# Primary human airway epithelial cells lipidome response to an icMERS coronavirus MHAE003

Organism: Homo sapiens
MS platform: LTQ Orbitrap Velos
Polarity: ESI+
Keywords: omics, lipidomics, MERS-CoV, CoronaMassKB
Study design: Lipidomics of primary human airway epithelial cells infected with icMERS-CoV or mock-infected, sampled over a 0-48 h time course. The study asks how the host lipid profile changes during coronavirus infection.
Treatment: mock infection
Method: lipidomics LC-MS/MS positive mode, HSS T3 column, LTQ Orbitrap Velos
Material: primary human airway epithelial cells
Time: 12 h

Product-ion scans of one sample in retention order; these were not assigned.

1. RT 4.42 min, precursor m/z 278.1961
[215.1776 999 / 260.3291 324 / 181.1828 226 / 261.3009 142 / 250.2270 24 / 101.0809 22 / 182.0523 22 / 209.1459 22]

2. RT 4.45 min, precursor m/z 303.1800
[240.2344 999 / 285.2512 887 / 271.2779 422 / 257.2885 373 / 286.2603 370 / 243.2688 212 / 268.3071 201 / 160.2025 196 / 267.6999 183 / 163.1826 153 / 228.1171 140 / 180.1910 140 / 215.1412 116 / 230.2430 104]

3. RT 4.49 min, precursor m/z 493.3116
[187.1897 999 / 475.4731 544 / 435.3943 388 / 419.3626 318 / 271.2386 300 / 417.4071 251 / 461.4268 214 / 285.2984 214 / 287.2283 204 / 459.4145 187 / 383.3791 151 / 474.6873 140 / 399.3926 129 / 188.1842 112]

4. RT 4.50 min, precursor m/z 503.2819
[253.1408 999 / 195.0988 861 / 311.1825 816 / 181.0834 553 / 239.1252 506 / 371.2038 464 / 503.2821 463 / 429.2455 377 / 297.1670 358 / 133.0859 350 / 197.1144 198 / 255.1198 194 / 123.0415 188 / 369.2245 180]

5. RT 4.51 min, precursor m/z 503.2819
[429.3884 999 / 485.3916 816 / 311.3090 779 / 253.2310 765 / 195.1862 569 / 371.3289 549 / 369.3592 374 / 486.3932 343 / 239.1763 260 / 181.1418 233 / 353.3620 188 / 397.3727 156 / 309.2484 155 / 297.3054 145]

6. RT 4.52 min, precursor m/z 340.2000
[322.3753 999 / 250.2943 656 / 295.2985 305 / 323.3556 220 / 325.3801 136 / 155.1459 129 / 154.1771 104 / 267.3245 77 / 123.1431 64 / 252.2372 60 / 321.2142 58 / 282.3161 57 / 182.9757 54 / 210.1559 50]

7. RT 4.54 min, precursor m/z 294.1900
[276.3129 999 / 236.2640 321 / 99.1225 194 / 249.2824 187 / 123.1394 159 / 220.2733 135 / 215.1961 115 / 277.2564 112 / 231.1805 104 / 218.2576 89 / 110.9637 88 / 145.1344 75 / 206.2596 74 / 238.1646 71]

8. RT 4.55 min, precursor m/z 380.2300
[362.4376 999 / 363.3843 320 / 317.3164 188 / 299.3111 174 / 345.3424 133 / 155.1687 91 / 141.1613 83 / 149.1045 74 / 322.3324 74 / 348.1852 68 / 283.2595 68 / 323.1853 63 / 111.1351 52 / 285.3355 49]

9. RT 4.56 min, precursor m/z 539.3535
[463.4690 999 / 215.1656 721 / 445.3694 615 / 181.1449 282 / 481.4789 271 / 522.3516 246 / 123.1432 225 / 409.2924 147 / 521.5574 136 / 462.7118 135 / 427.3803 129 / 157.1453 109 / 507.4589 77 / 411.4454 75]

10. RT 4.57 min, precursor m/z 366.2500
[303.2242 999 / 348.3707 774 / 123.1093 438 / 97.1280 350 / 349.3091 298 / 321.2692 288 / 269.3179 189 / 181.2211 151 / 131.1493 131 / 141.1201 130 / 99.0819 128 / 155.2009 120 / 95.1145 120 / 157.1950 100]

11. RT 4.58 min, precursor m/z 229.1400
[211.1985 999 / 183.1833 379 / 193.1913 196 / 212.1505 124 / 140.1584 117 / 169.1750 102 / 138.1653 100 / 123.1223 86 / 99.0521 86 / 171.1252 79 / 187.1628 69 / 170.1699 59 / 210.2470 56 / 153.1815 53]

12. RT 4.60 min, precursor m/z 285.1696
[267.2592 999 / 239.2218 314 / 253.3033 255 / 270.2744 213 / 140.1643 172 / 123.1318 169 / 167.1780 152 / 197.1855 128 / 268.2866 115 / 211.2021 111 / 249.2266 102 / 171.1763 96 / 225.1995 83 / 269.2989 66]

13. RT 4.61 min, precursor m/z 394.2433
[377.3595 999 / 376.4471 597 / 313.3637 177 / 97.0809 113 / 111.1519 77 / 113.0366 72 / 295.2638 71 / 125.1521 66 / 359.3844 60 / 336.4120 54 / 137.0648 49 / 378.1290 39 / 271.3332 37 / 296.9585 36]

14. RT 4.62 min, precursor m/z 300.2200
[283.3353 999 / 268.3050 716 / 255.2865 398 / 285.1388 368 / 264.3270 339 / 265.2624 179 / 186.2344 146 / 212.1874 134 / 98.9294 110 / 202.2462 106 / 228.1942 87 / 271.3113 77 / 286.0324 62 / 198.2540 59]

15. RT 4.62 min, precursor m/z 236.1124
[138.1275 999 / 159.0648 549 / 113.0596 143 / 218.1527 82 / 123.0803 70 / 178.1217 69 / 218.1142 54 / 177.1278 34 / 175.1108 31 / 193.1582 29 / 179.1064 28 / 151.0657 28 / 194.1264 25 / 207.1263 25]

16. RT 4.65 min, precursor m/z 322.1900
[287.3528 999 / 265.3192 344 / 236.2827 314 / 277.3170 286 / 290.2533 220 / 186.1339 211 / 249.2356 207 / 206.2606 205 / 248.2771 188 / 219.9977 172 / 137.1576 146 / 238.2896 138 / 109.0548 113 / 176.1777 106]

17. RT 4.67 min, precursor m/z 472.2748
[403.2632 999 / 454.4431 920 / 453.5267 269 / 455.4688 199 / 385.4100 196 / 384.4431 192 / 339.2715 186 / 345.3333 144 / 437.4723 126 / 412.4744 120 / 436.6903 99 / 440.4695 96 / 139.0239 92 / 383.3571 91]

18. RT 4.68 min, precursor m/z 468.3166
[405.3994 999 / 450.3930 932 / 387.3065 802 / 423.4768 505 / 451.4704 357 / 123.0510 236 / 422.7598 221 / 404.7514 192 / 329.3671 188 / 215.2053 180 / 449.3904 163 / 433.4665 158 / 392.1721 156 / 408.4568 154]

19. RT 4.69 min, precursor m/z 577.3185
[503.4796 999 / 445.4184 587 / 311.3227 530 / 371.3596 465 / 253.2644 453 / 385.4042 381 / 313.2845 342 / 255.2084 274 / 195.2192 263 / 517.5317 235 / 325.3962 206 / 429.4146 197 / 369.4142 177 / 181.1871 170]

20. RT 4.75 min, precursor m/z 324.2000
[306.3087 999 / 250.2823 54 / 139.0267 34 / 177.1696 32 / 289.3448 29 / 295.7968 29 / 210.2469 26 / 223.1368 26 / 270.8918 26 / 133.0040 26 / 125.1413 25 / 226.2464 23 / 243.7234 23 / 169.1256 22]

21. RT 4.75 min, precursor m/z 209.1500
[209.1507 999 / 139.0725 579 / 191.1064 39 / 135.1167 35 / 167.1064 31 / 127.0725 31 / 135.0804 30 / 163.1116 30 / 149.0959 25 / 151.0752 25 / 113.0597 24 / 191.1429 23 / 180.1239 22 / 121.1010 15]

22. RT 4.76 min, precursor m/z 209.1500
[139.1694 999 / 191.2296 652 / 167.1336 118 / 151.1755 75 / 149.1400 67 / 113.1440 53 / 153.1382 23]

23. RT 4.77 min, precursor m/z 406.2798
[343.2823 999 / 325.2991 751 / 388.4787 359 / 304.3158 178 / 225.2274 157 / 389.3628 144 / 167.1250 129 / 123.1587 125 / 157.1824 97 / 251.3116 77 / 361.3750 75 / 97.1196 73 / 171.1666 71 / 111.0945 69]

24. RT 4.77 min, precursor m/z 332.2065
[269.2180 999 / 315.2415 904 / 287.2078 456 / 314.3226 440 / 297.0771 253 / 211.1907 146 / 229.2313 140 / 251.2426 101 / 169.1875 70 / 123.0684 69 / 209.2121 68 / 227.2180 64 / 267.9851 50 / 185.1823 50]

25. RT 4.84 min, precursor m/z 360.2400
[297.2196 999 / 315.1800 844 / 342.3216 207 / 343.3242 145 / 279.2145 131 / 139.0852 109 / 123.0931 102 / 239.2588 101 / 125.1035 100 / 169.1534 83 / 325.2580 80 / 261.2915 70 / 181.0945 68 / 247.2394 54]

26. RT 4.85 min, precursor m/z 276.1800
[259.2621 999 / 259.8798 119 / 131.1501 58 / 213.1529 42 / 171.1662 25]

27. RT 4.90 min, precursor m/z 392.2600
[329.2876 999 / 374.4317 842 / 311.3009 592 / 295.3585 392 / 375.4285 385 / 357.4330 303 / 113.0692 252 / 99.0992 241 / 347.4047 198 / 318.3906 151 / 360.4192 148 / 115.1509 123 / 280.3285 106 / 101.1134 94]

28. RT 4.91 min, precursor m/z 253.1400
[235.2538 999 / 195.1762 264 / 123.0776 114 / 221.2238 108 / 217.2288 102 / 193.2309 100 / 207.2298 93 / 153.1667 55 / 211.1174 52 / 179.1848 50 / 180.2194 38 / 181.1552 38 / 151.2003 37 / 234.2169 36]

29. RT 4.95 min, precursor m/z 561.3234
[487.4573 999 / 369.3608 794 / 311.2914 698 / 253.2695 501 / 427.4436 470 / 429.3759 398 / 441.4609 277 / 195.1944 246 / 297.2606 174 / 501.4924 151 / 423.4370 140 / 355.3330 137 / 239.2287 113 / 255.2172 110]

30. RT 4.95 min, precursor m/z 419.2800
[401.4564 999 / 345.3815 841 / 356.3313 717 / 374.3864 674 / 271.2521 505 / 287.2878 500 / 213.2373 437 / 402.4278 407 / 255.3044 387 / 338.3651 348 / 263.2711 321 / 387.4647 317 / 385.4010 295 / 327.3947 288]

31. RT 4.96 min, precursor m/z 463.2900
[445.4275 999 / 446.2895 799 / 389.2882 510 / 255.2629 341 / 387.3813 328 / 369.3674 326 / 256.2846 269 / 405.4250 251 / 431.5050 242 / 197.2279 223 / 382.3351 192 / 257.1390 178 / 400.3804 166 / 427.4724 160]

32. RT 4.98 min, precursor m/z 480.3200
[462.5126 999 / 417.4037 835 / 399.3134 797 / 365.3282 653 / 463.3987 350 / 435.3320 327 / 383.4326 315 / 339.4083 216 / 445.3787 189 / 113.1407 180 / 169.1390 142 / 141.0884 137 / 349.3950 137 / 461.3313 134]

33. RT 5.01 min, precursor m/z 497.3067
[271.3233 999 / 439.4474 989 / 421.3747 957 / 479.4852 601 / 465.4956 459 / 239.1585 439 / 423.4141 417 / 437.4818 363 / 315.2227 256 / 195.1415 239 / 123.1246 226 / 365.4278 214 / 157.1738 202 / 440.4098 187]

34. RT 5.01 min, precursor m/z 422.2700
[404.3795 999 / 325.3334 402 / 359.3141 390 / 123.0631 248 / 113.1101 234 / 125.1676 218 / 127.1051 217 / 405.4265 132 / 171.2137 132 / 341.3331 119 / 97.1143 107 / 141.1362 106 / 376.3737 95 / 387.4098 93]

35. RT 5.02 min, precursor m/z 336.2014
[318.3192 999 / 319.2811 244 / 301.0896 164 / 236.1465 138 / 273.1718 130 / 262.2769 123 / 99.0796 112 / 113.0607 112 / 97.1322 104 / 304.2948 92 / 278.3339 90 / 245.2776 80 / 220.2635 57 / 171.1765 53]

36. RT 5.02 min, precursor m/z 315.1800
[163.0724 999 / 239.1248 184 / 177.0880 179 / 209.1139 80 / 207.0983 70 / 259.1185 21]

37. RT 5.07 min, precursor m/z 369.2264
[295.3515 999 / 309.3463 844 / 337.2925 629 / 237.2822 616 / 195.1540 286 / 312.2244 252 / 235.2844 230 / 209.1993 225 / 197.1519 188 / 277.3485 153 / 327.3743 144 / 179.1601 136 / 123.1344 116 / 324.3781 112]

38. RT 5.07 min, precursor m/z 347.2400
[329.3559 999 / 289.2927 354 / 284.2663 270 / 330.3412 244 / 319.2939 206 / 273.0736 203 / 169.1228 173 / 311.3867 151 / 283.3409 149 / 175.1711 111 / 192.1135 103 / 259.2545 98 / 231.2594 95 / 253.3126 87]

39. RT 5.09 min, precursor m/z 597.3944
[521.4203 999 / 503.4094 604 / 273.2181 305 / 215.1049 304 / 539.4365 240 / 485.3068 142 / 181.1109 137 / 239.2295 107 / 255.2409 81 / 579.6494 80 / 123.0572 63 / 271.3330 50 / 469.4227 47 / 157.0472 41]

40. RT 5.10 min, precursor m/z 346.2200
[283.2694 999 / 329.3188 719 / 301.3654 661 / 328.3630 646 / 311.3135 163 / 173.0965 111 / 209.2291 98 / 300.7221 90 / 125.1421 88 / 216.2589 79 / 171.2160 76 / 113.1295 70 / 167.1516 69 / 299.0502 44]

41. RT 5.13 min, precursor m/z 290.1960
[171.1927 999 / 273.2857 999 / 272.3419 796 / 245.1489 690 / 227.2268 607 / 169.1537 541 / 127.1246 383 / 255.2566 375 / 209.1499 267 / 226.2364 159 / 191.2397 98 / 237.2344 90 / 215.2053 71 / 273.8953 66]

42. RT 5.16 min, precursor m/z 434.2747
[417.3718 999 / 281.3239 518 / 293.3333 401 / 403.4061 310 / 390.4235 271 / 365.3832 264 / 372.3567 233 / 375.4077 231 / 361.3469 228 / 418.4340 188 / 338.2923 175 / 426.9179 141 / 377.4568 138 / 271.1979 123]

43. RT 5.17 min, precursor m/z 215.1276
[197.1831 999 / 198.2391 327 / 97.1247 238 / 187.1533 221 / 123.1346 191 / 180.1353 160 / 168.1685 145 / 154.1478 104 / 157.1959 91 / 155.1448 76 / 173.2124 61 / 181.1780 61 / 179.1858 51 / 187.8288 38]

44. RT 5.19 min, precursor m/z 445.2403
[371.3085 999 / 313.2974 596 / 195.1359 531 / 253.2292 436 / 385.3674 426 / 181.1373 287 / 311.3054 254 / 429.2703 196 / 255.2505 160 / 239.2479 134 / 237.2000 124 / 137.0798 103 / 183.1447 79 / 427.4792 77]

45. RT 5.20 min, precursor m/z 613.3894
[537.4365 999 / 519.4009 432 / 555.6058 312 / 595.6055 287 / 358.2239 227 / 215.1355 215 / 356.2782 192 / 357.2274 189 / 553.6684 163 / 539.5292 156 / 181.1749 155 / 581.5731 127 / 255.1598 117 / 483.3875 116]

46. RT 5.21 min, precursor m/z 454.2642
[436.4337 999 / 437.3694 448 / 409.4225 282 / 380.3604 210 / 123.0991 167 / 419.4801 157 / 395.4184 149 / 396.4013 125 / 138.1400 122 / 408.4657 121 / 299.3452 117 / 98.9988 112 / 391.3912 105 / 215.2589 98]

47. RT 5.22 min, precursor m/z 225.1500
[207.2618 999 / 162.1973 296 / 208.1683 169 / 165.1678 133 / 167.0859 77 / 123.1328 51 / 140.1238 49 / 163.0405 45 / 113.1124 40 / 168.1023 34]

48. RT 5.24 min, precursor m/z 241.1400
[205.2178 999 / 195.1849 888 / 226.2456 449 / 167.1943 346 / 99.1139 344 / 153.1751 262 / 179.2325 181 / 139.1425 160 / 185.2152 139 / 141.1428 122 / 206.1164 115 / 196.2019 88 / 157.1754 76 / 221.9575 73]

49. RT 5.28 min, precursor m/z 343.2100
[325.2714 999 / 298.2551 436 / 255.2266 261 / 311.3069 240 / 209.2265 217 / 267.2172 214 / 283.3488 204 / 326.2775 202 / 195.2134 198 / 307.3402 165 / 239.2401 141 / 313.3769 134 / 297.3499 110 / 197.1405 99]

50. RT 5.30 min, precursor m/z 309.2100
[291.2460 999 / 175.1707 701 / 251.2124 591 / 117.1029 485 / 233.1753 286 / 193.1449 199 / 273.2320 184 / 277.1701 134 / 123.0707 124 / 249.2428 108 / 292.1935 94 / 267.2386 89 / 221.1588 84 / 115.1341 70]

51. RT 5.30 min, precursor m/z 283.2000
[265.3070 999 / 207.2338 159 / 266.0051 136 / 223.2069 116 / 138.1517 64 / 255.2863 36 / 111.1295 34 / 241.2429 29 / 137.1644 20]

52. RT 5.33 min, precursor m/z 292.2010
[275.3439 999 / 256.3243 326 / 233.0962 295 / 229.2806 201 / 204.1129 182 / 125.1574 182 / 216.9308 169 / 273.3010 129 / 210.0679 106 / 223.0539 104 / 163.1321 82 / 115.0721 79 / 248.1635 76 / 94.9665 75]

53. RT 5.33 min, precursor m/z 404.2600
[341.3054 999 / 386.4491 451 / 359.3449 442 / 387.3728 312 / 169.1596 138 / 323.3355 130 / 330.3719 129 / 123.1231 125 / 307.3749 121 / 369.3620 110 / 223.1785 103 / 155.0622 91 / 195.2135 89 / 157.1183 83]

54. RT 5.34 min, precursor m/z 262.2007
[244.2943 999 / 245.2217 671 / 188.2059 137 / 216.0913 117 / 218.2201 110 / 204.2354 104 / 227.1991 68 / 228.9444 53 / 163.1697 51 / 127.0674 49 / 161.1736 44 / 101.1151 37 / 141.0041 30 / 187.1148 29]

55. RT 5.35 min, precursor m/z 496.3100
[478.3989 999 / 438.5046 266 / 123.0648 247 / 433.3895 236 / 399.3143 235 / 479.4134 223 / 464.4010 175 / 436.4398 156 / 365.4004 155 / 461.4521 139 / 415.2635 137 / 422.5171 136 / 440.4657 129 / 131.1396 120]

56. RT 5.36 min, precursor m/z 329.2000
[311.3303 999 / 297.3712 674 / 312.3595 222 / 197.2441 184 / 216.2438 143 / 138.0701 136 / 113.0561 86 / 253.2368 84 / 256.3039 84 / 137.0664 76 / 298.2231 56 / 202.2396 52 / 273.2831 48 / 140.1104 46]

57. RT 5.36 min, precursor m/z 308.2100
[290.3118 999 / 276.1295 155 / 291.2406 130 / 273.3282 124 / 235.1370 87 / 236.2726 73 / 232.2534 72 / 141.0156 71 / 249.2895 66 / 219.0629 55 / 208.2565 54 / 170.2165 52 / 197.2498 48 / 140.0765 47]

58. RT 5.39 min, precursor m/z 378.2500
[333.2713 999 / 360.3374 801 / 99.0983 538 / 361.3709 478 / 343.4179 262 / 123.1272 255 / 183.0866 147 / 111.1511 118 / 125.1476 102 / 247.2851 99 / 185.1888 87 / 334.3191 80 / 327.2895 79 / 248.3088 78]

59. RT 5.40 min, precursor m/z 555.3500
[479.4006 999 / 497.4268 834 / 461.3255 349 / 495.4671 339 / 537.5552 312 / 215.1486 204 / 481.4597 201 / 123.1441 162 / 443.2906 140 / 423.4424 100 / 157.1691 86 / 523.4618 80 / 197.1432 77 / 467.4542 75]

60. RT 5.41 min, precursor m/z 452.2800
[394.4538 999 / 407.4834 430 / 389.3820 370 / 417.3874 165 / 371.3290 112 / 392.3628 112 / 433.6795 112 / 113.0872 107 / 373.3649 102 / 139.1830 94 / 408.4642 85 / 125.1531 82 / 293.2699 74 / 331.3403 68]

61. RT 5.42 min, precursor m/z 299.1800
[281.3474 999 / 254.3068 162 / 263.2856 160 / 239.2010 69 / 265.3257 61 / 181.1395 31 / 241.3059 31 / 243.2870 28 / 264.2757 21]

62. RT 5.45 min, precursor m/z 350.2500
[292.2016 999 / 140.1431 331 / 332.1955 184 / 266.1478 146 / 123.0796 100 / 101.0592 92 / 97.0647 87 / 304.2021 67 / 131.0676 61 / 113.0592 60 / 127.9805 56 / 99.0805 53 / 179.1946 52 / 106.9347 48]

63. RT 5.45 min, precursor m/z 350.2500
[332.3723 999 / 333.3210 358 / 287.2951 340 / 113.1237 171 / 276.3156 125 / 315.3462 117 / 140.0992 101 / 141.0145 88 / 115.0799 60 / 101.1206 57 / 131.0745 52 / 168.9890 48 / 235.2709 46 / 246.2810 45]

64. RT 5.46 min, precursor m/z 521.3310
[485.4959 999 / 503.3851 400 / 489.4190 286 / 445.5048 235 / 339.3120 160 / 447.4430 151 / 427.3827 133 / 463.4841 121 / 215.2076 118 / 461.5098 92 / 295.3232 91 / 255.1981 90 / 409.2571 88 / 486.3886 70]

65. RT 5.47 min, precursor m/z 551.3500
[493.4404 999 / 477.3208 728 / 533.4766 661 / 475.3722 619 / 519.4857 447 / 495.3914 410 / 345.2469 409 / 439.4507 336 / 423.4398 310 / 534.3855 302 / 457.4584 299 / 403.3324 286 / 285.2904 278 / 517.5085 260]

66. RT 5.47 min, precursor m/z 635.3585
[311.1824 999 / 253.1406 894 / 181.0833 742 / 195.0987 702 / 239.1251 590 / 297.1667 541 / 369.2244 513 / 429.2452 417 / 313.1622 374 / 255.1199 359 / 371.2042 356 / 197.1145 335 / 355.2079 316 / 255.1562 233]

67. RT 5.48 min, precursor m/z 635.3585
[561.4732 999 / 503.4435 629 / 311.2964 600 / 369.3512 531 / 429.3979 463 / 443.4295 459 / 253.2659 299 / 371.3140 297 / 313.2571 279 / 575.5331 253 / 255.2302 207 / 427.3893 202 / 603.4869 200 / 487.4270 198]

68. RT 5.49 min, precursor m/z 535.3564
[461.4710 999 / 329.2505 848 / 459.4121 818 / 403.3447 660 / 503.4660 659 / 517.5322 626 / 255.1530 564 / 269.2215 543 / 251.2355 492 / 343.3068 474 / 211.2011 463 / 271.2043 406 / 387.3476 403 / 327.2773 383]

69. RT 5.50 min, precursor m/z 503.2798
[503.2795 999 / 253.1408 522 / 311.1825 501 / 195.0988 435 / 429.2454 340 / 181.0833 207 / 443.2972 199 / 371.2065 198 / 239.1251 184 / 297.1666 171 / 369.2242 159 / 197.1143 127 / 255.1203 101 / 139.0727 84]

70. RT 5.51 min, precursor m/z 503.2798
[429.4295 999 / 253.2536 693 / 311.3165 675 / 443.4375 491 / 371.3559 454 / 195.1940 387 / 369.3496 310 / 239.2383 154 / 181.1476 147 / 255.3028 141 / 313.3446 136 / 485.4606 111 / 297.3448 110 / 383.4375 102]

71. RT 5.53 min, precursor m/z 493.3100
[140.1432 999 / 380.2757 334 / 353.2657 119 / 141.1463 93 / 381.2797 84 / 241.1393 33 / 354.2704 31 / 106.9210 29 / 327.1831 28 / 329.1602 26 / 132.0736 26 / 271.1456 25 / 377.0091 25 / 305.3574 25]

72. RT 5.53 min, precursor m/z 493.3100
[380.3871 999 / 475.5549 369 / 381.4338 347 / 353.4321 260 / 435.4532 229 / 417.4139 141 / 365.4484 100 / 140.1744 98 / 461.4071 96 / 399.3531 75 / 433.4643 69 / 430.3645 66 / 448.4632 60 / 419.3001 58]

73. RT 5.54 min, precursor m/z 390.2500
[372.4105 999 / 327.2336 924 / 373.3414 603 / 345.3359 404 / 169.2079 245 / 371.4195 166 / 293.3166 163 / 209.1828 142 / 355.3542 125 / 99.1123 116 / 97.0724 105 / 285.1261 98 / 316.3436 88 / 227.2056 80]

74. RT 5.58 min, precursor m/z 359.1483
[251.1743 999 / 341.2342 512 / 267.1621 488 / 249.1147 344 / 127.0720 260 / 91.0718 189 / 145.1409 188 / 97.0545 92 / 219.1470 88 / 231.1319 82 / 342.2855 51 / 314.3058 41 / 201.1563 37 / 251.9125 37]

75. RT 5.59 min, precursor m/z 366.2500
[321.1998 999 / 320.1963 104 / 99.0805 31 / 123.0806 27 / 127.0750 25 / 325.1270 25 / 236.1031 21 / 119.0862 20]

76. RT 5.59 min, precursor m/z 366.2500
[321.3836 999 / 348.3828 161 / 320.3989 123 / 349.3919 105 / 322.7045 36 / 309.3473 36 / 99.0862 27 / 123.1369 26 / 125.1606 21]

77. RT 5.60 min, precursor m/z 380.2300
[335.4165 999 / 362.4185 268 / 345.3979 70 / 336.3846 38 / 322.3589 28 / 283.3247 24 / 317.2758 21]

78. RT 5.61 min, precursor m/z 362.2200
[344.3960 999 / 299.3031 864 / 317.3493 730 / 345.3665 681 / 327.3131 470 / 99.0948 298 / 123.1352 213 / 298.3047 155 / 101.0621 155 / 169.2187 152 / 265.2171 136 / 288.3256 124 / 143.1363 104 / 167.2113 96]

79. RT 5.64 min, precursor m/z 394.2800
[376.3513 999 / 377.3361 243 / 331.2915 161 / 297.3703 142 / 358.3711 127 / 99.0884 123 / 123.0679 116 / 349.3691 96 / 125.1080 95 / 292.3117 73 / 157.1424 66 / 143.1332 62 / 320.3884 58 / 278.3122 58]

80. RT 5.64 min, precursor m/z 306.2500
[289.2929 999 / 271.2953 577 / 223.2562 389 / 243.2945 329 / 229.1949 254 / 205.8445 243 / 274.3397 237 / 218.2399 235 / 232.1648 223 / 261.2798 217 / 231.2250 190 / 264.2231 189 / 204.1758 148 / 228.1586 141]

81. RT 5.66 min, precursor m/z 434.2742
[416.4318 999 / 389.3951 572 / 371.2843 562 / 399.3933 510 / 417.3735 425 / 353.2665 319 / 123.1068 309 / 337.3581 282 / 404.4785 163 / 360.4015 145 / 402.4694 138 / 213.2512 132 / 137.1164 127 / 125.1088 111]

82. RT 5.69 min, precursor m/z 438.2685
[420.3810 999 / 403.4234 302 / 421.4247 233 / 406.3419 216 / 325.3895 188 / 393.3535 178 / 378.4202 142 / 380.3979 121 / 423.4739 118 / 402.2578 115 / 357.2199 111 / 123.1507 100 / 341.3558 94 / 375.2661 84]

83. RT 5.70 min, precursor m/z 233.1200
[233.1168 999 / 187.1115 442 / 205.1221 298 / 215.1064 257 / 149.0596 250 / 111.0441 238 / 135.0804 67 / 191.1065 60 / 123.0804 57 / 191.1429 40 / 215.1435 39 / 95.0492 34 / 175.1116 34 / 175.0757 32]

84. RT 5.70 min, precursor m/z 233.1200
[187.2116 999 / 215.2206 864 / 205.2080 371 / 189.1739 142 / 216.2270 123 / 175.2154 122 / 187.9810 118 / 123.1097 101 / 205.9087 86 / 135.1679 50 / 190.0343 32]

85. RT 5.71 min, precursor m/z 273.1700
[255.2916 999 / 171.1814 740 / 215.2257 264 / 227.2849 145 / 213.2689 143 / 237.2970 78 / 172.1094 60 / 228.1707 42 / 239.2477 35 / 153.0896 34 / 264.2393 32 / 131.1626 32 / 173.2112 32 / 211.0555 27]

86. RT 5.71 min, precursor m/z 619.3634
[369.2246 999 / 311.1825 957 / 253.1409 800 / 427.2664 795 / 195.0988 612 / 355.2085 451 / 297.1667 421 / 239.1251 399 / 413.2506 336 / 181.0833 328 / 485.3075 301 / 545.3298 299 / 619.3669 283 / 255.1565 282]

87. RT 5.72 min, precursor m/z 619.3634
[545.5195 999 / 427.4127 717 / 369.3660 688 / 499.5007 463 / 485.4771 446 / 487.4780 423 / 311.3269 409 / 559.5258 294 / 253.2886 240 / 355.3943 160 / 255.3178 142 / 601.5961 121 / 297.2954 120 / 441.4548 120]

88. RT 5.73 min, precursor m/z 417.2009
[399.4422 999 / 372.3074 472 / 371.4213 312 / 354.4379 305 / 400.4023 281 / 382.4398 193 / 373.2802 148 / 358.4373 100 / 387.3632 91 / 357.4075 87 / 282.1739 61 / 281.2334 57 / 328.3113 57 / 227.1271 56]

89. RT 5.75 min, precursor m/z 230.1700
[202.0858 999 / 195.1381 625 / 107.0491 548 / 213.1132 395 / 213.0899 328 / 124.0761 304 / 213.1715 171 / 126.0904 149 / 124.1193 134 / 132.1009 134 / 124.8354 104 / 171.0586 98 / 148.1017 94 / 202.1297 92]

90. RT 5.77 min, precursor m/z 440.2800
[422.4320 999 / 423.3883 376 / 421.7489 318 / 395.2879 307 / 377.4152 186 / 382.4478 179 / 408.4578 178 / 123.0954 134 / 394.3940 133 / 338.3690 120 / 115.0559 109 / 337.3677 92 / 141.1789 91 / 308.3348 88]

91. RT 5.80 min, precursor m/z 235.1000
[217.0856 999 / 235.0961 156 / 189.0908 141 / 177.1273 117 / 189.1274 99 / 217.1229 98 / 193.1583 98 / 217.1584 90 / 179.0701 77 / 175.1115 73 / 149.0595 57 / 161.0595 53 / 151.0751 47 / 191.1062 47]
